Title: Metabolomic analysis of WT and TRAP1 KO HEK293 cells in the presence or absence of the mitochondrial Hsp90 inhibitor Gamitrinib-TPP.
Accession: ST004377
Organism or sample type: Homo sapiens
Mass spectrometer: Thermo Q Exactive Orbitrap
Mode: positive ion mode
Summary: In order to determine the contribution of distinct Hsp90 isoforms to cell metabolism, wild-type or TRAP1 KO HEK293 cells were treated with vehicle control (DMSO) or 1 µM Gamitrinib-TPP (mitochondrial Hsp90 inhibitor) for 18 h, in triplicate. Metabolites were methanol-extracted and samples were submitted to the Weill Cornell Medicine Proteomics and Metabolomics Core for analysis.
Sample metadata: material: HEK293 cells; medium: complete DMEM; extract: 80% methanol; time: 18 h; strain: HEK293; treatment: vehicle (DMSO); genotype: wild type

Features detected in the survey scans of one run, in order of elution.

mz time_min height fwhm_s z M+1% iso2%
115.123 0.30 4.0e4 35 - - -
152.071 0.41 3.8e4 15 - - -
152.071 0.67 4.0e4 96 - - -
89.115 1.10 2.3e4 39 - - -
242.223 1.18 4.8e4 40 - - -
114.128 1.38 3.7e4 31 - - -
161.107 1.76 1.9e4 22 - - -
168.946 1.81 2.1e4 65 - - -
637.305 1.92 2.5e4 6 - - -
792.574 1.92 2.3e4 5 - - -
621.310 1.94 3.7e4 9 - - -
103.074 1.94 3.1e4 7 - - -
531.274 1.94 2.7e4 8 - - -
934.640 1.94 2.6e4 6 - - -
685.436 1.94 2.5e4 6 - - -
663.453 1.96 2.0e5 11 1 47 13
654.332 1.96 1.5e5 10 1 43 -
638.337 1.96 1.4e5 9 1 34 -
758.222 1.96 2.3e4 8 - - -
721.506 1.96 2.3e4 8 - - -
600.395 1.98 2.0e5 11 1 33 -
614.410 1.98 6.0e4 11 1 38 -
658.437 1.98 5.8e4 10 1 41 -
548.301 1.98 4.6e4 9 1 42 -
616.390 1.98 4.3e4 14 - - -
610.184 1.98 3.8e4 15 - - -
684.203 1.98 3.0e4 9 - - -
577.519 1.98 2.4e4 8 - - -
556.369 2.00 2.1e5 11 1 32 -
630.406 2.00 9.0e4 11 1 32 -
512.343 2.00 8.6e4 12 1 31 -
688.448 2.00 4.9e4 10 - - -
420.332 2.00 4.8e4 17 - - -
611.185 2.00 3.5e4 11 - - -
147.053 2.00 3.3e4 41 - - -
674.432 2.00 3.1e4 12 - - -
84.507 2.00 3.1e4 10 - - -
488.358 2.00 2.8e4 7 - - -
576.411 2.00 2.7e4 11 - - -
222.005 2.00 2.1e4 42 - - -
89.059 2.00 1.9e4 5 - - -
572.364 2.02 1.6e5 10 1 25 -
472.348 2.02 1.5e5 11 1 25 -
644.422 2.02 1.2e5 11 1 35 -
398.311 2.02 1.0e5 11 - - -
834.599 2.02 7.2e4 11 1 46 -
452.322 2.02 6.8e4 11 1 29 -
395.311 2.02 6.4e4 9 - - -
101.095 2.02 5.6e4 6 - - -
770.567 2.02 4.7e4 12 - - -
337.258 2.02 3.8e4 15 - - -
410.275 2.02 3.8e4 10 - - -
796.583 2.02 3.4e4 14 - - -
382.317 2.02 3.4e4 10 - - -
702.463 2.02 3.2e4 7 - - -
716.558 2.02 3.1e4 14 - - -
570.385 2.02 3.1e4 11 - - -
818.604 2.02 3.0e4 6 - - -
620.436 2.02 2.9e4 9 - - -
438.379 2.02 2.9e4 15 - - -
532.384 2.02 2.9e4 9 - - -
767.570 2.02 2.7e4 15 - - -
394.353 2.02 2.3e4 14 - - -
512.416 2.02 2.2e4 7 - - -
778.537 2.02 2.1e4 10 - - -
730.538 2.04 2.7e5 12 1 53 -
396.259 2.04 2.3e5 11 1 17 -
375.214 2.04 2.0e5 11 1 25 -
454.301 2.04 1.9e5 11 1 19 -
806.569 2.04 1.7e5 11 1 52 -
780.553 2.04 1.7e5 12 1 46 -
810.599 2.04 1.5e5 14 1 43 -
768.589 2.04 1.3e5 14 1 59 30
772.585 2.04 1.2e5 14 1 39 -
794.604 2.04 1.1e5 12 1 55 -
103.075 2.04 1.1e5 12 - - -
514.322 2.04 1.0e5 12 - - -
754.536 2.04 9.8e4 14 1 51 -
175.133 2.04 9.2e4 12 - - -
414.306 2.04 8.6e4 12 - - -
450.379 2.04 7.9e4 11 - - -
792.590 2.04 7.8e4 12 1 56 -
724.527 2.04 7.6e4 12 1 40 -
88.569 2.04 7.5e4 11 - - -
766.535 2.04 7.1e4 12 1 65 -
352.233 2.04 7.0e4 14 - - -
836.616 2.04 7.0e4 7 1 41 -
119.085 2.04 6.9e4 6 - - -
410.348 2.04 6.7e4 11 - - -
455.334 2.04 6.0e4 10 - - -
804.552 2.04 5.4e4 10 - - -
488.300 2.04 5.3e4 12 - - -
343.212 2.04 5.3e4 10 - - -
707.541 2.04 5.2e4 16 - - -
774.598 2.04 5.2e4 14 1 44 -
748.526 2.04 5.1e4 9 - - -
794.568 2.04 4.4e4 11 1 40 -
84.284 2.04 3.5e4 11 - - -
830.566 2.04 3.4e4 14 - - -
772.619 2.04 3.4e4 9 - - -
